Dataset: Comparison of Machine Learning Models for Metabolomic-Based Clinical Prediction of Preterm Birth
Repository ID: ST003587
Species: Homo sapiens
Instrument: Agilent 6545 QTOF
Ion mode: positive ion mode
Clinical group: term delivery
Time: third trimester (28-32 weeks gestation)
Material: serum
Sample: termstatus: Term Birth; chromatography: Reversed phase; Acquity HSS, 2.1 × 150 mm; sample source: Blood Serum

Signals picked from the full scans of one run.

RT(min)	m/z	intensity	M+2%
1.30	159.063	1.7e3	-
1.30	209.089	7.0e2	-
1.31	162.017	8.5e2	-
1.31	357.006	7.5e2	-
1.31	298.184	6.8e2	-
1.31	326.991	6.1e2	-
1.31	269.185	1.5e3	-
1.31	235.000	6.8e2	-
1.31	193.974	6.6e2	-
1.32	244.994	3.3e3	-
1.32	337.041	2.4e3	-
1.33	186.074	8.7e2	-
1.34	200.090	1.1e3	-
1.35	157.142	1.8e3	-
1.35	154.084	1.2e3	-
1.35	69.070	5.5e2	-
1.36	176.065	1.1e3	-
1.37	459.195	6.6e2	-
1.38	213.036	8.2e2	-
1.38	262.095	5.7e2	-
1.38	217.104	1.8e3	-
1.38	140.040	1.6e3	-
1.38	233.031	5.9e2	-
1.40	174.019	1.0e3	-
1.41	259.025	1.1e3	-
1.41	269.054	2.5e3	-
1.41	199.058	2.4e3	-
1.42	94.504	1.2e3	-
1.42	238.013	7.7e2	-
1.42	286.043	8.9e2	-
1.43	114.025	6.7e2	-
1.43	118.123	6.8e2	-
1.45	158.050	1.4e3	-
1.45	311.064	6.3e2	-
1.46	240.084	2.7e3	-
1.46	112.530	1.8e3	-
1.46	188.000	1.3e3	-
1.46	133.535	6.4e2	-
1.46	117.055	2.1e3	-
1.46	112.991	1.1e3	-
1.46	223.048	8.3e2	-
1.47	219.017	1.0e3	-
1.47	211.069	1.6e3	-
1.47	137.019	9.1e2	-
1.47	104.040	8.1e2	-
1.47	218.103	6.0e2	-
1.47	85.498	5.7e2	-
1.48	86.518	2.5e3	-
1.48	186.149	9.7e2	-
1.48	162.998	7.0e2	-
1.49	175.060	6.5e2	-
1.50	224.127	1.4e3	-
1.50	228.084	1.3e3	-
1.50	249.028	1.2e3	-
1.50	328.101	8.7e2	-
1.51	215.089	1.8e3	-
1.51	240.122	1.1e3	-
1.51	176.029	1.0e3	-
1.51	327.190	8.4e2	-
1.51	196.096	8.0e2	-
1.52	295.157	1.2e3	-
1.53	229.067	2.1e3	-
1.54	316.135	2.5e3	-
1.54	372.065	7.5e2	-
1.54	250.104	7.0e2	-
1.54	191.023	6.7e2	-
1.54	365.140	7.5e2	-
1.54	354.142	6.9e2	-
1.54	366.143	5.8e2	-
1.55	154.084	3.4e3	-
1.55	262.096	2.2e3	-
1.55	285.177	8.7e2	-
1.56	176.066	4.3e3	-
1.56	393.189	8.9e2	-
1.57	460.199	8.7e2	-
1.57	312.120	8.1e2	-
1.57	163.048	7.9e2	-
1.57	232.026	6.9e2	-
1.58	217.154	8.6e2	-
1.58	128.071	2.7e3	-
1.59	109.076	1.3e3	-
1.60	98.060	2.4e3	-
1.60	190.107	1.5e3	-
1.60	242.100	6.0e2	-
1.62	136.041	6.8e2	-
1.63	138.052	2.8e3	-
1.63	351.086	9.4e2	-
1.63	260.112	6.0e2	-
1.63	246.103	3.4e3	-
1.63	231.084	3.2e3	-
1.64	147.047	1.3e3	-
1.64	182.080	2.0e3	-
1.66	164.073	1.2e3	-
1.66	251.136	1.6e3	-
1.66	241.068	7.8e2	-
1.66	189.007	5.6e2	-
1.67	251.020	6.0e2	-
1.67	327.095	9.7e2	-
1.68	85.498	5.9e2	-
1.68	66.004	1.9e3	-
